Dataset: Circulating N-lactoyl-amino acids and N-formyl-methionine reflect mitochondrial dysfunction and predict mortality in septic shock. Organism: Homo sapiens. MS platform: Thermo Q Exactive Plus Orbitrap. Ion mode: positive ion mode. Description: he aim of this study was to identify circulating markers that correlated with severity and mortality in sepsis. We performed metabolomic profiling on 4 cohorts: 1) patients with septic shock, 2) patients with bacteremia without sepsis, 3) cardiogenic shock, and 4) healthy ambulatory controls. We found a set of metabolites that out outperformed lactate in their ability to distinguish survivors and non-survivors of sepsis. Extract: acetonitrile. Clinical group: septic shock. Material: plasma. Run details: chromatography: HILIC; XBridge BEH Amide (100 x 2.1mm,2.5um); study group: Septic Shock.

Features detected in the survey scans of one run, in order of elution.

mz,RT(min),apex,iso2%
170.970,3.75,1.6e5,-
144.982,3.75,1.4e5,-
204.087,3.75,1.3e5,-
255.098,3.75,1.3e5,-
544.311,3.75,1.2e5,-
123.055,3.75,8.4e4,-
186.076,3.75,7.0e4,-
126.055,3.75,6.5e4,-
337.175,3.75,6.4e4,-
135.080,3.75,5.4e4,-
146.980,3.75,5.4e4,-
93.065,3.75,4.3e4,-
307.165,3.75,4.1e4,-
333.244,3.75,3.5e4,-
303.134,3.75,3.3e4,-
238.107,3.75,3.2e4,-
102.066,3.77,1.2e5,-
315.232,3.77,9.2e4,-
269.190,3.77,7.5e4,-
287.200,3.77,7.1e4,-
107.086,3.77,6.6e4,-
229.155,3.77,6.1e4,-
131.058,3.77,5.9e4,-
297.221,3.77,5.1e4,-
279.159,3.77,4.8e4,-
393.223,3.77,4.1e4,-
122.060,3.77,3.7e4,-
448.305,3.79,9.1e5,-
175.071,3.79,7.7e5,-
196.060,3.79,5.5e5,-
271.092,3.79,4.9e5,-
268.075,3.79,4.8e5,-
483.343,3.79,4.4e5,-
412.284,3.79,4.2e5,-
254.220,3.79,2.9e5,-
252.125,3.79,2.4e5,-
85.028,3.79,2.4e5,-
488.298,3.79,1.6e5,-
196.047,3.79,1.5e5,-
364.196,3.79,1.3e5,-
269.059,3.79,1.2e5,-
256.224,3.79,1.2e5,-
187.096,3.79,8.8e4,-
210.076,3.79,8.8e4,-
317.056,3.79,7.5e4,-
472.196,3.79,6.4e4,-
170.056,3.79,5.7e4,-
153.127,3.79,5.5e4,-
135.117,3.79,5.3e4,-
270.154,3.79,4.7e4,-
235.098,3.79,4.6e4,-
365.320,3.79,4.3e4,-
244.065,3.81,3.3e5,-
150.112,3.81,1.2e5,-
243.069,3.81,8.3e4,-
120.044,3.81,8.2e4,-
153.029,3.81,6.1e4,-
318.118,3.81,5.7e4,-
231.134,3.81,5.6e4,-
154.097,3.81,5.1e4,-
125.035,3.81,4.3e4,-
538.149,3.81,4.1e4,-
100.022,3.83,6.3e5,-
112.039,3.83,3.1e5,-
180.102,3.83,2.8e5,-
100.112,3.83,2.5e5,-
264.054,3.83,1.5e5,-
251.075,3.83,1.2e5,-
374.109,3.83,1.1e5,-
484.244,3.83,1.1e5,-
642.385,3.83,1.1e5,-
253.109,3.83,1.0e5,-
270.135,3.83,7.1e4,-
189.069,3.83,5.3e4,-
105.001,3.83,5.2e4,-
229.118,3.83,5.0e4,-
510.280,3.83,4.0e4,-
277.209,3.83,3.9e4,-
504.271,3.83,3.7e4,-
202.050,3.83,3.7e4,-
266.139,3.85,5.7e5,-
269.138,3.85,3.9e5,-
274.119,3.85,1.6e5,-
197.067,3.85,9.0e4,-
308.017,3.85,7.6e4,-
251.128,3.85,6.8e4,-
302.196,3.85,6.6e4,-
464.206,3.85,3.9e4,-
364.142,3.85,3.0e4,-
124.087,3.87,7.7e5,-
162.055,3.87,3.8e5,-
166.072,3.87,2.3e5,-
269.088,3.87,2.0e5,-
299.139,3.87,1.7e5,-
346.064,3.87,1.7e5,-
337.142,3.87,1.7e5,-
646.416,3.87,1.6e5,-
535.288,3.87,1.3e5,-
530.333,3.87,1.1e5,-
408.179,3.87,7.5e4,-
399.326,3.87,7.2e4,-
629.389,3.87,7.1e4,-
347.185,3.87,6.5e4,-
180.087,3.87,6.2e4,-
316.087,3.87,5.7e4,-
381.315,3.87,5.2e4,-
301.252,3.87,5.0e4,-
209.117,3.87,4.9e4,-
119.086,3.87,4.8e4,-
206.118,3.87,4.7e4,-
227.039,3.87,4.4e4,-
239.106,3.87,4.4e4,-
498.269,3.87,4.4e4,-
611.379,3.87,4.4e4,-
222.076,3.87,4.3e4,-
417.336,3.87,3.5e4,-
450.190,3.87,3.2e4,-
134.060,3.89,5.0e5,-
298.115,3.89,3.3e5,-
206.150,3.89,2.7e5,-
173.129,3.89,2.5e5,-
98.071,3.89,2.2e5,-
149.100,3.89,1.4e5,-
249.021,3.89,9.0e4,-
154.050,3.89,8.8e4,-
651.371,3.89,7.9e4,-
256.821,3.89,7.7e4,-
142.061,3.89,7.0e4,-
204.044,3.89,5.8e4,-
235.133,3.89,5.7e4,-
630.386,3.89,5.4e4,-
337.133,3.89,4.8e4,-
288.119,3.89,4.6e4,-
138.066,3.89,4.0e4,-
253.143,3.89,3.8e4,-
117.066,3.89,3.6e4,-
186.113,3.92,5.3e5,-
162.076,3.92,3.8e5,-
170.081,3.92,3.6e5,-
431.181,3.92,2.2e5,-
104.071,3.92,2.1e5,-
191.049,3.92,1.8e5,-
189.087,3.92,1.5e5,-
430.316,3.92,1.1e5,-
220.129,3.92,1.0e5,-
263.139,3.92,8.4e4,-
270.170,3.92,6.5e4,-
112.896,3.92,6.4e4,-
188.092,3.92,5.9e4,-
250.119,3.92,5.0e4,-
274.165,3.92,4.8e4,-
312.155,3.92,4.2e4,-
217.155,3.92,3.9e4,-
97.065,3.92,3.8e4,-
210.113,3.92,3.4e4,-
178.053,3.92,3.1e4,-
250.988,3.92,3.1e4,-
200.859,3.92,3.0e4,-
80.948,3.94,7.4e5,-
362.080,3.94,4.3e5,-
82.945,3.94,2.9e5,-
155.045,3.94,2.5e5,-
172.072,3.94,1.8e5,-
237.087,3.94,1.3e5,-
134.027,3.94,1.3e5,-
173.165,3.94,1.1e5,-
198.862,3.94,9.6e4,-
196.865,3.94,9.0e4,-
291.119,3.94,8.9e4,-
263.102,3.94,8.9e4,-
89.035,3.94,8.9e4,-
228.032,3.94,8.4e4,-
343.005,3.94,7.4e4,-
98.919,3.94,7.4e4,-
153.055,3.94,7.3e4,-
138.906,3.94,6.9e4,-
88.022,3.94,6.7e4,-
549.266,3.94,6.4e4,-
254.824,3.94,5.9e4,-
172.133,3.94,5.9e4,-
345.003,3.94,5.4e4,-
314.779,3.94,4.6e4,-
140.904,3.94,4.6e4,-
135.055,3.94,4.5e4,-
194.054,3.94,4.1e4,-
246.847,3.94,4.1e4,-
239.048,3.94,3.4e4,-
222.097,3.94,3.3e4,-
445.160,3.94,3.3e4,-
258.818,3.94,3.1e4,-
316.776,3.94,3.0e4,-
300.181,3.94,3.0e4,-
100.076,3.96,5.8e5,-
183.069,3.96,3.6e5,-
174.112,3.96,2.7e5,-
96.922,3.96,2.3e5,-
182.081,3.96,1.6e5,-
208.118,3.96,1.6e5,-
125.071,3.96,1.5e5,-
128.933,3.96,1.3e5,-
